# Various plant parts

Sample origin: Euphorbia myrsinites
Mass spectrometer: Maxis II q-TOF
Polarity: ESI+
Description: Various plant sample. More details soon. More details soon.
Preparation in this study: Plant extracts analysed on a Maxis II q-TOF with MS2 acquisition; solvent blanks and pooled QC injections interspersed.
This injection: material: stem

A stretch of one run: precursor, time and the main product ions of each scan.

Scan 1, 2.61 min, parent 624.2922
mz,intensity
124.040,72
221.134,15
223.150,16
235.150,34
247.150,15
251.145,22
263.144,63
265.160,47
281.154,14
293.155,100
294.158,22
311.166,29
353.176,14
416.185,22

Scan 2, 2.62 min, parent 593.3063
mz,intensity
175.116,29
211.114,25
225.129,29
251.142,16
253.123,100
263.143,32
265.159,31
279.138,23
281.157,24
283.170,50
293.154,34
309.150,37
311.164,44
327.160,16

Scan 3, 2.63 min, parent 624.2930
mz,intensity
124.040,71
221.135,15
223.150,14
235.150,32
247.149,15
251.145,23
263.144,64
264.148,14
265.160,44
281.154,14
293.155,100
294.158,23
311.164,26
416.185,19

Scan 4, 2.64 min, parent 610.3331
mz,intensity
124.040,27
173.095,17
175.113,46
211.113,21
225.128,22
253.123,100
253.154,17
254.125,19
265.160,23
283.171,50
293.155,33
295.170,26
311.164,43
399.216,20

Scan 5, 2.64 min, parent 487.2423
mz,intensity
173.101,47
223.112,34
223.152,38
253.123,39
263.147,53
265.158,88
266.166,31
283.171,63
293.154,96
294.161,31
311.163,100
325.178,34
485.249,67
487.240,42

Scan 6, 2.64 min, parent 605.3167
mz,intensity
235.151,30
247.147,30
251.145,51
253.156,29
263.141,55
265.157,48
277.123,27
281.155,27
283.170,44
293.153,65
295.168,42
307.134,39
311.166,100
313.181,100

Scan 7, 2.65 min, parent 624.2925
mz,intensity
124.040,74
173.098,14
221.133,16
223.148,14
235.149,33
247.149,15
251.144,21
263.144,66
264.148,14
265.160,46
293.155,100
294.158,21
311.164,26
416.185,18

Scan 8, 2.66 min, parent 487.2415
mz,intensity
173.099,31
223.111,22
251.144,22
253.122,38
263.144,38
265.160,89
283.171,42
293.154,100
294.154,29
311.163,55
353.178,25
367.193,29
413.195,21
485.250,69

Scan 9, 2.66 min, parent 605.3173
mz,intensity
251.144,34
263.142,36
265.157,26
277.124,29
281.157,38
293.159,84
295.170,40
307.130,27
309.147,42
313.177,100
314.192,27
327.157,24
353.172,36
517.237,24

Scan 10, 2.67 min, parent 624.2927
mz,intensity
124.040,70
223.149,15
235.150,34
247.149,15
251.144,23
263.144,62
264.147,13
265.160,46
275.143,13
281.155,13
293.155,100
294.157,22
311.165,25
416.185,21

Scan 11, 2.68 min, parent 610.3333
mz,intensity
124.040,32
173.099,15
175.113,48
225.127,25
253.124,100
253.155,15
254.127,21
265.160,29
283.169,47
293.154,25
295.170,28
311.164,54
343.190,18
399.215,21

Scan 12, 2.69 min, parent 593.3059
mz,intensity
173.096,31
175.114,24
225.129,23
251.143,31
253.124,100
263.146,24
265.159,40
279.139,42
281.154,48
283.168,65
293.154,48
309.148,44
311.164,57
327.161,25
